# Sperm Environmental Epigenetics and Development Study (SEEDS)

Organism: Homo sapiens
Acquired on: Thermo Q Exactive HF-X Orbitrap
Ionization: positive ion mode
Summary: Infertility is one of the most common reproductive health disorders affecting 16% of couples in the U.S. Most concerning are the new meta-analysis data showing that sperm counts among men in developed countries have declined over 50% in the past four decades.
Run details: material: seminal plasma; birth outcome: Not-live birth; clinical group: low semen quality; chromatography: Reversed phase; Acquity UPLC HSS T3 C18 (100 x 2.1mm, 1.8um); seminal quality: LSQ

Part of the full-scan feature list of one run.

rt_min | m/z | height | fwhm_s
15.09 | 87.081 | 2.7e7 | 32
15.09 | 163.988 | 1.5e7 | 19
15.09 | 425.215 | 1.5e7 | 5
15.09 | 122.975 | 1.3e7 | 139
15.12 | 120.979 | 3.4e7 | 19
15.12 | 168.980 | 2.7e7 | 87
15.12 | 129.030 | 1.3e7 | 19
15.12 | 121.987 | 9.7e6 | 199
15.12 | 395.277 | 7.8e6 | 8
15.12 | 319.224 | 5.0e6 | 8
15.14 | 321.240 | 2.1e6 | 9
15.14 | 311.219 | 1.9e6 | 6
15.17 | 283.224 | 3.5e6 | 6
15.17 | 305.245 | 2.0e6 | 36
15.19 | 199.011 | 1.4e7 | 134
15.19 | 80.948 | 2.6e6 | 148
15.19 | 400.378 | 1.7e6 | 6
15.25 | 759.864 | 1.6e6 | 69
15.27 | 87.080 | 3.2e7 | 5
15.27 | 283.224 | 3.5e6 | 6
15.33 | 75.044 | 1.2e7 | 19
15.38 | 73.065 | 1.5e7 | 89
15.41 | 151.005 | 2.0e7 | 21
15.41 | 163.988 | 1.5e7 | 6
15.43 | 118.979 | 1.4e7 | 11
15.43 | 321.240 | 7.3e6 | 11
15.43 | 323.256 | 3.2e6 | 11
15.43 | 228.232 | 2.1e6 | 8
15.51 | 496.340 | 2.9e7 | 4
15.53 | 313.274 | 1.5e7 | 4
15.53 | 95.086 | 2.9e6 | 4
15.53 | 109.101 | 1.9e6 | 7
15.56 | 120.979 | 3.4e7 | 23
15.56 | 134.118 | 2.9e7 | 15
15.56 | 297.240 | 4.4e6 | 6
15.58 | 163.988 | 1.2e7 | 16
15.58 | 167.983 | 1.1e7 | 47
15.58 | 91.054 | 4.7e6 | 5
15.61 | 122.975 | 1.4e7 | 18
15.64 | 75.044 | 1.4e7 | 23
15.66 | 267.647 | 2.5e7 | 4
15.66 | 275.633 | 1.5e7 | 4
15.66 | 292.646 | 9.8e6 | 4
15.69 | 476.275 | 3.1e7 | 4
15.69 | 313.274 | 1.6e7 | 4
15.69 | 436.282 | 4.9e6 | 4
15.71 | 297.240 | 5.9e6 | 7
15.71 | 311.255 | 1.9e6 | 12
15.73 | 480.309 | 1.5e7 | 4
15.73 | 339.289 | 8.8e6 | 4
15.73 | 427.246 | 2.4e6 | 8
15.76 | 134.118 | 3.2e7 | 5
15.79 | 168.980 | 2.8e7 | 24
15.79 | 151.005 | 2.0e7 | 19
15.79 | 73.065 | 1.8e7 | 37
15.79 | 129.030 | 1.5e7 | 9
15.79 | 118.979 | 1.5e7 | 26
15.79 | 199.011 | 1.5e7 | 48
15.79 | 163.988 | 1.2e7 | 17
15.79 | 192.008 | 1.1e7 | 166
15.79 | 153.006 | 7.3e6 | 181
15.79 | 201.007 | 5.9e6 | 180
15.79 | 107.049 | 4.0e6 | 20
15.79 | 170.978 | 3.9e6 | 181
15.79 | 123.983 | 3.8e6 | 189
15.79 | 553.460 | 3.6e6 | 26
15.79 | 80.948 | 2.7e6 | 28
15.86 | 502.291 | 2.2e7 | 9
15.89 | 469.313 | 1.6e6 | 5
15.94 | 120.979 | 3.6e7 | 9
15.94 | 167.983 | 1.9e7 | 22
15.97 | 460.280 | 2.0e7 | 5
15.97 | 652.516 | 3.2e6 | 6
16.00 | 120.980 | 2.9e7 | 12
16.00 | 256.263 | 4.2e6 | 5
16.00 | 468.309 | 1.8e6 | 8
16.05 | 95.086 | 6.1e6 | 4
16.05 | 378.334 | 5.1e6 | 4
16.05 | 338.342 | 2.1e6 | 4
16.05 | 123.117 | 1.8e6 | 4
16.07 | 337.271 | 8.6e6 | 6
16.07 | 109.101 | 3.2e6 | 4
16.07 | 81.070 | 1.9e6 | 6
16.09 | 335.256 | 4.0e6 | 6
16.12 | 168.980 | 2.7e7 | 17
16.12 | 129.030 | 1.9e7 | 17
16.12 | 157.084 | 8.9e6 | 103
16.12 | 524.372 | 7.2e6 | 5
16.12 | 123.993 | 1.8e6 | 7
16.14 | 482.324 | 1.5e7 | 4
16.14 | 341.305 | 9.9e6 | 4
16.17 | 81.070 | 1.2e7 | 4
16.17 | 452.313 | 7.6e6 | 5
16.17 | 94.041 | 1.9e6 | 7
16.19 | 348.311 | 3.0e7 | 5
16.19 | 525.382 | 2.5e7 | 4
16.19 | 359.244 | 2.1e7 | 5
16.19 | 221.226 | 2.0e7 | 4
16.19 | 350.258 | 1.4e7 | 4
16.19 | 433.209 | 1.3e7 | 5
16.19 | 123.117 | 1.1e7 | 4
16.19 | 407.275 | 1.0e7 | 11
16.19 | 337.292 | 8.8e6 | 5
16.19 | 431.209 | 8.8e6 | 5
16.19 | 88.566 | 7.6e6 | 4
16.19 | 369.240 | 7.4e6 | 5
16.19 | 137.133 | 6.7e6 | 4
16.19 | 434.206 | 4.0e6 | 5
16.19 | 83.086 | 2.9e6 | 4
16.19 | 411.224 | 2.6e6 | 5
16.19 | 813.685 | 2.1e6 | 5
16.19 | 316.284 | 1.7e6 | 4
16.19 | 385.203 | 1.7e6 | 9
16.23 | 149.012 | 1.1e7 | 23
16.28 | 341.305 | 1.5e7 | 6
16.31 | 305.247 | 1.1e7 | 8
16.34 | 101.096 | 2.4e7 | 42
16.34 | 163.988 | 7.5e6 | 23
16.36 | 167.988 | 2.6e6 | 13
16.39 | 129.030 | 2.5e7 | 11
16.39 | 508.340 | 2.2e7 | 9
16.39 | 73.065 | 1.7e7 | 27
16.39 | 357.300 | 1.1e7 | 6
16.39 | 339.289 | 9.4e6 | 6
16.39 | 265.252 | 9.2e6 | 6
16.39 | 413.220 | 3.2e6 | 6
16.39 | 411.219 | 2.4e6 | 6
16.39 | 247.242 | 2.2e6 | 6
16.39 | 469.314 | 1.8e6 | 6
16.44 | 101.096 | 2.6e7 | 6
16.44 | 122.975 | 1.8e7 | 18
16.44 | 151.005 | 1.7e7 | 14
16.44 | 121.987 | 1.3e7 | 20
16.46 | 192.008 | 1.3e7 | 24
16.49 | 337.271 | 3.7e6 | 6
16.52 | 129.030 | 3.0e7 | 9
16.52 | 122.975 | 1.9e7 | 8
16.52 | 141.050 | 5.2e6 | 30
16.54 | 158.964 | 3.3e6 | 19
16.54 | 80.948 | 3.2e6 | 28
16.57 | 455.334 | 3.4e7 | 9
16.57 | 284.295 | 3.1e6 | 4
16.57 | 156.100 | 1.9e6 | 16
16.59 | 387.775 | 1.2e7 | 9
16.59 | 386.275 | 1.0e7 | 9
16.62 | 121.987 | 1.4e7 | 10
16.62 | 157.084 | 1.4e7 | 29
16.62 | 379.282 | 2.7e6 | 6
16.62 | 129.052 | 2.7e6 | 28
16.62 | 168.986 | 2.1e6 | 15
16.64 | 122.985 | 3.3e6 | 30
16.67 | 95.323 | 2.0e7 | 10
16.69 | 565.429 | 3.0e7 | 7
16.69 | 299.294 | 2.6e7 | 7
16.69 | 387.275 | 2.1e7 | 10
16.69 | 369.300 | 2.1e7 | 9
16.69 | 567.930 | 2.0e7 | 7
16.69 | 95.086 | 1.5e7 | 6
16.69 | 249.258 | 1.2e7 | 9
16.69 | 461.241 | 1.2e7 | 6
16.69 | 109.101 | 1.0e7 | 6
16.69 | 95.573 | 9.9e6 | 7
16.69 | 397.271 | 9.6e6 | 9
16.69 | 365.324 | 7.8e6 | 6
16.69 | 557.443 | 7.3e6 | 7
16.69 | 435.306 | 6.9e6 | 6
16.69 | 462.237 | 6.4e6 | 10
16.69 | 85.325 | 6.0e6 | 9
16.69 | 95.574 | 5.9e6 | 7
16.69 | 81.070 | 5.0e6 | 6
16.69 | 123.117 | 4.9e6 | 6
16.69 | 463.235 | 4.3e6 | 10
16.69 | 85.325 | 3.8e6 | 9
16.69 | 378.289 | 3.8e6 | 9
16.69 | 486.265 | 3.5e6 | 7
16.69 | 388.774 | 3.5e6 | 9
16.69 | 137.133 | 2.7e6 | 7
16.69 | 285.279 | 2.5e6 | 7
16.69 | 97.101 | 2.1e6 | 7
16.69 | 416.233 | 1.7e6 | 10
16.74 | 167.988 | 3.6e6 | 23
16.76 | 139.073 | 3.2e7 | 22
16.76 | 353.266 | 2.8e6 | 23
16.76 | 168.986 | 2.3e6 | 9
16.79 | 129.030 | 3.0e7 | 41
16.79 | 101.096 | 2.8e7 | 34
16.79 | 122.975 | 2.4e7 | 8
16.79 | 121.987 | 1.8e7 | 8
16.79 | 151.005 | 1.7e7 | 25
16.87 | 181.050 | 3.4e7 | 5
16.87 | 163.039 | 3.3e7 | 5
16.87 | 122.985 | 5.2e6 | 10
16.90 | 393.297 | 2.1e7 | 8
16.90 | 395.313 | 9.2e6 | 9
16.95 | 122.975 | 3.3e7 | 9
16.95 | 121.987 | 2.2e7 | 9
17.00 | 104.107 | 2.3e7 | 28
17.03 | 176.923 | 1.8e6 | 67
17.03 | 427.282 | 1.5e6 | 8
17.05 | 153.006 | 1.9e7 | 28
17.05 | 167.988 | 5.5e6 | 22
17.05 | 239.162 | 4.9e6 | 68
17.05 | 335.125 | 3.3e6 | 102
17.05 | 301.141 | 2.3e6 | 109
17.08 | 122.985 | 6.2e6 | 14
17.13 | 524.299 | 3.8e6 | 8
17.16 | 104.107 | 2.6e7 | 11
17.16 | 168.986 | 3.8e6 | 16
17.21 | 121.987 | 2.9e7 | 19
17.21 | 167.988 | 6.5e6 | 18
17.24 | 419.316 | 1.2e7 | 10
17.24 | 859.607 | 2.2e6 | 8
17.26 | 153.006 | 2.1e7 | 14
17.26 | 149.023 | 6.5e6 | 13
17.26 | 163.039 | 4.2e6 | 13
17.26 | 181.050 | 4.2e6 | 13
17.26 | 145.134 | 2.7e6 | 68
17.26 | 215.125 | 2.4e6 | 72
17.34 | 455.313 | 6.5e6 | 10
17.37 | 192.008 | 3.0e7 | 43
17.40 | 569.454 | 2.0e6 | 6
17.45 | 153.006 | 2.0e7 | 9
17.45 | 184.073 | 3.3e6 | 5
17.47 | 121.987 | 3.0e7 | 13
17.55 | 701.560 | 5.4e6 | 5
17.55 | 644.596 | 5.3e6 | 8
17.61 | 192.008 | 3.3e7 | 17
17.61 | 121.987 | 3.0e7 | 8
17.61 | 129.030 | 2.9e7 | 21
17.61 | 157.084 | 2.0e7 | 68
17.61 | 173.029 | 2.0e7 | 60
17.61 | 123.993 | 1.2e7 | 59
17.61 | 469.329 | 1.2e7 | 6
17.61 | 153.089 | 3.2e6 | 68
17.61 | 185.079 | 1.6e6 | 91
17.69 | 447.345 | 2.8e6 | 13
17.71 | 670.612 | 2.1e6 | 6
17.74 | 378.750 | 1.7e6 | 8
17.79 | 158.964 | 3.4e6 | 67
17.82 | 166.988 | 3.2e6 | 20
17.87 | 725.557 | 3.1e7 | 6
17.87 | 396.264 | 9.3e6 | 6
17.87 | 380.750 | 9.1e6 | 6
17.87 | 380.251 | 8.9e6 | 6
17.87 | 184.073 | 8.5e6 | 6
17.87 | 379.250 | 6.1e6 | 6
17.89 | 166.981 | 2.0e6 | 43
17.92 | 129.030 | 2.6e7 | 8
17.92 | 153.006 | 2.2e7 | 8
17.92 | 151.005 | 1.8e7 | 8
17.95 | 619.528 | 8.5e6 | 8
18.00 | 83.060 | 3.1e7 | 35
18.00 | 108.081 | 1.8e7 | 104
18.00 | 123.993 | 1.3e7 | 24
18.00 | 173.079 | 9.9e6 | 35
18.00 | 815.701 | 3.1e6 | 8
18.00 | 166.981 | 2.0e6 | 46
18.03 | 732.555 | 5.3e6 | 5
18.05 | 185.115 | 4.3e6 | 35
18.05 | 171.099 | 4.1e6 | 35
18.08 | 134.959 | 2.2e7 | 84
18.08 | 167.988 | 7.4e6 | 16
18.11 | 717.591 | 1.6e6 | 9
18.13 | 121.987 | 3.2e7 | 10
18.21 | 153.006 | 2.3e7 | 10
18.21 | 520.509 | 2.2e7 | 6
18.21 | 758.570 | 7.9e6 | 6
18.27 | 141.052 | 2.1e6 | 35
18.29 | 239.162 | 5.3e6 | 35
18.37 | 167.988 | 8.1e6 | 13
18.37 | 208.011 | 5.6e6 | 35
18.37 | 266.998 | 4.1e6 | 35
18.37 | 166.982 | 2.8e6 | 5
18.40 | 784.586 | 2.3e6 | 9
18.43 | 731.607 | 1.9e7 | 8
18.43 | 753.589 | 9.7e6 | 8
18.43 | 184.073 | 2.0e6 | 8
18.45 | 724.528 | 3.0e7 | 6
18.45 | 734.570 | 1.5e7 | 6
18.45 | 147.117 | 5.5e6 | 5
18.45 | 81.070 | 3.5e6 | 5
18.45 | 91.054 | 3.2e6 | 8
18.45 | 95.086 | 2.7e6 | 8
18.45 | 109.101 | 2.1e6 | 6
18.48 | 161.133 | 7.1e6 | 6
18.48 | 750.544 | 5.6e6 | 6
18.48 | 553.460 | 3.3e6 | 6
18.48 | 381.297 | 2.2e6 | 6
18.48 | 875.711 | 1.9e6 | 6
18.50 | 104.107 | 3.4e7 | 32
18.53 | 129.030 | 2.8e7 | 9
18.53 | 201.007 | 2.4e7 | 103
18.53 | 151.005 | 2.3e7 | 32
18.53 | 157.084 | 1.9e7 | 9
18.53 | 123.993 | 1.3e7 | 32
18.56 | 153.006 | 2.9e7 | 16
18.58 | 760.586 | 3.3e7 | 8
18.58 | 782.568 | 1.5e7 | 11
18.58 | 478.329 | 4.4e6 | 9
18.58 | 409.255 | 4.2e6 | 5
18.61 | 718.539 | 6.9e6 | 5
18.61 | 166.981 | 2.2e6 | 24
18.61 | 407.756 | 1.9e6 | 8
18.63 | 585.449 | 4.3e6 | 5
18.66 | 129.030 | 2.9e7 | 11
18.71 | 726.544 | 2.3e6 | 10
18.74 | 104.107 | 3.4e7 | 10
18.74 | 786.602 | 4.0e6 | 10
18.77 | 569.454 | 5.8e6 | 5
18.77 | 744.555 | 2.7e6 | 6
18.79 | 134.959 | 2.6e7 | 6
18.82 | 104.107 | 2.6e7 | 6
18.82 | 168.977 | 1.9e6 | 13
18.85 | 778.617 | 6.5e6 | 6
18.87 | 588.533 | 4.4e6 | 6
18.90 | 134.959 | 3.0e7 | 8
18.90 | 151.005 | 2.4e7 | 10
18.95 | 702.544 | 1.6e7 | 6
18.95 | 724.526 | 7.0e6 | 5
19.01 | 129.030 | 3.1e7 | 19
19.01 | 118.979 | 1.8e7 | 144
19.01 | 130.980 | 1.6e7 | 131
19.06 | 104.107 | 2.9e7 | 16
19.06 | 133.035 | 2.1e7 | 37
19.06 | 663.454 | 2.1e7 | 6
19.09 | 759.638 | 2.1e7 | 6
19.09 | 781.620 | 8.2e6 | 6
19.09 | 166.981 | 3.0e6 | 41
19.09 | 728.560 | 2.5e6 | 6
19.09 | 408.781 | 2.2e6 | 5
19.09 | 408.282 | 2.0e6 | 6
19.09 | 407.282 | 1.6e6 | 6
19.24 | 151.005 | 2.6e7 | 21
19.30 | 672.627 | 3.8e6 | 8
19.32 | 134.959 | 3.2e7 | 10
19.32 | 129.030 | 3.0e7 | 21
19.32 | 151.005 | 2.7e7 | 10
19.32 | 159.982 | 2.2e7 | 133
19.32 | 132.958 | 1.8e7 | 95
19.35 | 133.035 | 2.6e7 | 14
19.35 | 788.617 | 3.6e6 | 8
19.35 | 785.654 | 1.8e6 | 11
19.38 | 746.570 | 3.2e6 | 6
